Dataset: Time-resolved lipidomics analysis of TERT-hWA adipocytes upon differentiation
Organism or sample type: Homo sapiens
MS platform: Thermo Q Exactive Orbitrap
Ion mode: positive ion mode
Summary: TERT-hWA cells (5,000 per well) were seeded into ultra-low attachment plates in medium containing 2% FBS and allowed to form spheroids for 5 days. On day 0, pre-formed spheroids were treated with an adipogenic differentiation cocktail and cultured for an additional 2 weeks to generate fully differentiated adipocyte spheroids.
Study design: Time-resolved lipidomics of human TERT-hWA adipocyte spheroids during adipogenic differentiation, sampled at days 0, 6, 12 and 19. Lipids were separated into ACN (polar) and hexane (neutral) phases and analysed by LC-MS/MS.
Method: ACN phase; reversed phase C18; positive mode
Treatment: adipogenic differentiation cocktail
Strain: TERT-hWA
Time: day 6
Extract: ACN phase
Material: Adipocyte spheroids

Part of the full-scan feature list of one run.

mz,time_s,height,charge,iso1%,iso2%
738.5079,552,8.5e4,-,-,-
768.5545,552,5.9e4,-,-,-
764.5201,552,5.4e4,-,-,-
691.4854,552,5.3e4,-,-,-
352.1028,552,4.0e4,-,-,-
374.2541,552,3.4e4,-,-,-
366.2640,552,3.3e4,-,-,-
327.3817,552,3.1e4,-,-,-
688.5230,552,2.8e4,-,-,-
627.5356,555,9.7e4,-,-,-
931.5296,555,7.7e4,-,-,-
251.1270,555,4.5e4,-,-,-
286.2743,555,4.0e4,-,-,-
281.1652,555,3.3e4,-,-,-
820.7783,555,3.1e4,-,-,-
484.8009,555,3.1e4,-,-,-
714.5074,555,3.0e4,-,-,-
332.9158,558,4.4e4,-,-,-
896.7979,560,5.8e4,-,-,-
400.9034,560,3.9e4,-,-,-
489.8767,560,3.1e4,-,-,-
719.5711,563,1.2e5,1,47,-
788.5443,563,6.6e4,-,-,-
794.5703,563,6.3e4,-,-,-
330.1701,563,3.6e4,-,-,-
297.1313,563,3.0e4,-,-,-
762.5289,566,1.5e5,1,42,-
760.2017,566,7.2e4,1,73,-
740.5229,566,3.7e4,-,-,-
427.8469,566,3.6e4,-,-,-
974.8144,566,3.5e4,-,-,-
757.4446,568,1.5e5,-,-,-
572.4889,568,9.7e4,1,33,-
297.1851,568,7.9e4,-,-,-
268.1545,568,4.7e4,-,-,-
719.8546,568,3.9e4,-,-,-
431.2386,568,3.7e4,-,-,-
326.2540,568,3.5e4,-,-,-
460.3062,568,3.2e4,-,-,-
780.5201,571,8.6e4,-,-,-
565.3875,571,6.4e4,-,-,-
666.6040,571,5.1e4,-,-,-
495.8341,571,3.5e4,-,-,-
309.1676,571,3.2e4,-,-,-
640.5883,574,6.1e4,-,-,-
838.5598,574,4.2e4,-,-,-
664.5286,574,3.7e4,-,-,-
777.8130,574,3.6e4,-,-,-
295.1155,574,3.4e4,-,-,-
381.1889,574,3.3e4,-,-,-
470.8124,574,3.0e4,-,-,-
818.7816,576,5.3e4,-,-,-
790.5392,579,7.2e4,-,-,-
325.1625,582,5.4e4,-,-,-
409.2721,582,4.0e4,-,-,-
316.1756,582,3.2e4,-,-,-
259.1523,582,2.7e4,-,-,-
764.5231,584,1.4e5,1,46,-
764.5594,584,8.0e4,1,48,-
339.1417,584,4.1e4,-,-,-
567.8922,584,4.1e4,-,-,-
781.6444,584,3.6e4,-,-,-
606.7871,584,3.2e4,-,-,-
748.5277,587,1.2e5,1,51,-
770.5689,587,7.0e4,1,63,-
367.1731,587,3.2e4,-,-,-
792.5890,590,6.8e4,-,-,-
964.5898,590,5.7e4,-,-,-
758.4975,590,5.5e4,-,-,-
818.5877,590,4.8e4,-,-,-
381.3413,590,3.5e4,-,-,-
848.5392,592,1.4e5,1,68,-
896.6032,592,1.1e5,1,44,-
759.6269,592,7.9e4,-,-,-
793.5474,592,6.9e4,-,-,-
890.5100,592,6.6e4,-,-,-
796.5040,592,6.3e4,-,-,-
318.2278,592,5.7e4,-,-,-
916.5250,592,3.5e4,-,-,-
770.5098,595,1.3e5,1,37,-
758.0833,595,6.2e4,-,-,-
702.5378,595,5.6e4,-,-,-
350.2175,595,5.6e4,-,-,-
539.4076,595,4.9e4,-,-,-
299.2582,595,4.6e4,-,-,-
546.3435,595,4.4e4,-,-,-
336.2382,595,4.2e4,-,-,-
348.2379,595,4.1e4,-,-,-
406.2442,595,4.0e4,-,-,-
479.3940,595,4.0e4,-,-,-
328.2481,595,3.9e4,-,-,-
369.1889,595,3.8e4,-,-,-
557.4455,595,3.8e4,-,-,-
294.1913,595,3.5e4,-,-,-
732.5001,598,8.4e4,-,-,-
812.4931,598,4.7e4,-,-,-
732.4669,598,4.6e4,-,-,-
330.2277,598,3.5e4,-,-,-
480.1581,598,3.4e4,-,-,-
738.5041,600,6.8e4,-,-,-
872.5373,600,4.6e4,-,-,-
562.4835,600,4.6e4,-,-,-
281.1650,600,4.0e4,-,-,-
366.2641,600,3.9e4,-,-,-
659.5135,600,3.4e4,-,-,-
792.5524,603,9.3e4,-,-,-
517.4259,603,4.9e4,-,-,-
729.5915,603,4.9e4,-,-,-
788.5173,603,4.6e4,-,-,-
360.2381,603,3.9e4,-,-,-
309.2833,603,3.5e4,-,-,-
712.4893,606,1.5e5,1,38,-
734.4730,606,6.0e4,-,-,-
352.2332,606,4.9e4,-,-,-
341.1574,606,4.9e4,-,-,-
334.2225,609,7.1e4,-,-,-
363.9300,609,6.3e4,-,-,-
390.2490,609,4.8e4,-,-,-
286.2741,609,4.0e4,-,-,-
276.8784,609,3.5e4,-,-,-
311.1842,609,3.3e4,-,-,-
999.2901,611,1.4e5,1,94,-
385.1839,611,3.8e4,-,-,-
719.8534,611,3.7e4,-,-,-
292.8634,611,3.6e4,-,-,-
283.1522,614,4.4e4,-,-,-
313.2356,614,3.8e4,-,-,-
285.2424,614,3.3e4,-,-,-
462.1469,617,6.4e4,-,-,-
271.0327,617,5.0e4,-,-,-
399.1782,617,4.6e4,-,-,-
752.7902,617,4.3e4,-,-,-
342.3002,617,4.2e4,-,-,-
400.9030,617,3.9e4,-,-,-
339.1414,617,3.6e4,-,-,-
762.8193,617,3.3e4,-,-,-
349.0603,619,5.5e4,-,-,-
708.8199,619,4.5e4,-,-,-
743.5405,619,4.3e4,-,-,-
352.2482,619,3.9e4,-,-,-
685.5514,622,1.1e5,-,-,-
310.9131,625,4.4e4,-,-,-
765.0646,628,6.6e4,-,-,-
822.6014,628,4.4e4,-,-,-
265.1796,628,4.1e4,-,-,-
563.3684,628,3.8e4,-,-,-
842.5770,630,1.4e5,-,-,-
1151.8953,630,1.3e5,1,74,-
859.5620,630,9.2e4,-,-,-
895.5474,630,9.0e4,1,48,-
794.5678,630,8.4e4,-,-,-
969.5289,630,8.1e4,1,79,-
764.1008,630,8.0e4,-,-,-
945.5628,630,6.8e4,2,65,-
912.0674,630,6.5e4,-,-,-
1105.5038,630,5.3e4,-,-,-
562.5412,630,5.2e4,-,-,-
686.5552,630,4.6e4,-,-,-
918.5269,630,4.1e4,-,-,-
294.2641,630,4.0e4,-,-,-
753.5017,633,1.4e5,-,-,-
706.5895,633,1.1e5,-,-,-
901.5418,633,1.1e5,1,48,36
1115.5325,633,8.7e4,1,53,-
873.5675,633,8.5e4,-,-,-
739.2275,633,7.7e4,-,-,-
769.5567,633,7.0e4,-,-,-
1183.5196,633,6.8e4,-,-,-
734.2175,633,6.4e4,-,-,-
705.2369,633,5.7e4,-,-,-
323.1467,633,5.4e4,-,-,-
376.2331,633,5.2e4,-,-,-
319.2242,633,4.3e4,-,-,-
303.2894,633,4.0e4,-,-,-
742.5363,636,1.1e5,-,-,-
796.5858,636,9.3e4,-,-,-
531.4409,636,9.2e4,-,-,-
490.4258,636,8.5e4,-,-,-
492.4420,636,8.4e4,-,-,-
553.4220,636,7.7e4,-,-,-
768.2054,636,7.4e4,3,195,-
571.4613,636,6.9e4,-,-,-
877.5752,636,6.9e4,-,-,-
253.1424,636,4.1e4,-,-,-
324.2741,636,4.1e4,-,-,-
276.1807,636,3.8e4,-,-,-
690.5423,638,6.7e4,-,-,-
1037.5183,638,6.5e4,-,-,-
364.2334,638,6.3e4,-,-,-
793.5960,638,5.7e4,-,-,-
260.1495,638,5.2e4,-,-,-
306.1913,638,5.1e4,-,-,-
414.3128,638,4.9e4,-,-,-
891.5107,638,4.8e4,-,-,-
322.2952,638,4.0e4,-,-,-
316.2480,638,3.7e4,-,-,-
776.5593,641,9.2e4,-,-,-
576.4990,641,6.0e4,-,-,-
407.2828,641,4.6e4,-,-,-
420.2599,641,4.6e4,-,-,-
